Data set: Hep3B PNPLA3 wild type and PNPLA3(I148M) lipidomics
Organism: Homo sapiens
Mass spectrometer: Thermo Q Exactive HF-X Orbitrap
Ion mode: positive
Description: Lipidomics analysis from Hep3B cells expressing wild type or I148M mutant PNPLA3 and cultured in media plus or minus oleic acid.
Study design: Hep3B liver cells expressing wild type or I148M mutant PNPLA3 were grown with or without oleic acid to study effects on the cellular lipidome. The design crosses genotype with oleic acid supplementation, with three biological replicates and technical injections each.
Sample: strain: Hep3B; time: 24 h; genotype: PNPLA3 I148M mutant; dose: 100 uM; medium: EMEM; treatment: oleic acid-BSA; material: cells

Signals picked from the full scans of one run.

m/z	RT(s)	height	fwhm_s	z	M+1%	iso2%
810.5976	856	3.9e7	11	1	48	-
759.6369	858	6.2e7	19	1	48	14
790.6218	859	9.2e7	29	1	20	4
822.5992	859	2.7e7	7	1	51	13
836.6132	860	2.0e7	12	1	46	-
720.5525	861	1.1e7	8	1	47	13
814.6312	863	5.8e8	17	1	51	14
762.6000	863	1.7e8	15	1	46	13
772.5844	863	1.8e8	7	1	48	-
811.6679	863	1.3e8	15	1	54	15
631.5651	863	8.9e6	8	1	46	17
1560.1930	865	9.0e6	12	1	110	53
788.6517	867	9.8e6	11	1	51	-
746.5689	869	3.6e8	9	1	46	12
605.5497	869	2.5e7	8	1	43	9
1492.1303	869	1.1e7	6	1	91	47
1534.1778	869	1.1e7	9	1	96	44
788.6157	870	6.8e8	29	1	50	-
768.5510	870	1.0e7	9	1	42	-
822.5995	871	3.6e7	7	1	55	15
832.2398	873	1.4e7	12	1	85	67
1150.7820	873	1.1e7	6	1	60	25
785.6528	880	5.9e7	17	-	-	-
796.5844	881	2.1e7	8	1	51	-
786.6557	883	3.0e7	15	1	30	-
840.6466	887	9.1e6	23	1	55	-
1134.7869	896	4.0e7	6	1	71	28
1151.8135	896	9.5e6	6	1	68	28
688.5870	897	1.0e7	6	1	49	14
714.6028	900	3.4e7	6	1	52	13
719.5582	901	1.9e7	6	1	49	13
772.5847	901	1.7e7	9	1	49	-
799.6682	906	4.4e7	13	1	52	14
617.5110	907	4.4e7	8	1	40	9
633.4851	907	1.3e7	7	1	41	12
586.5400	907	9.6e6	5	1	42	8
1212.0332	908	1.8e7	7	1	84	38
1207.0777	908	1.6e7	6	1	101	36
612.5557	909	1.5e8	7	1	43	9
313.2733	909	5.6e7	6	1	23	3
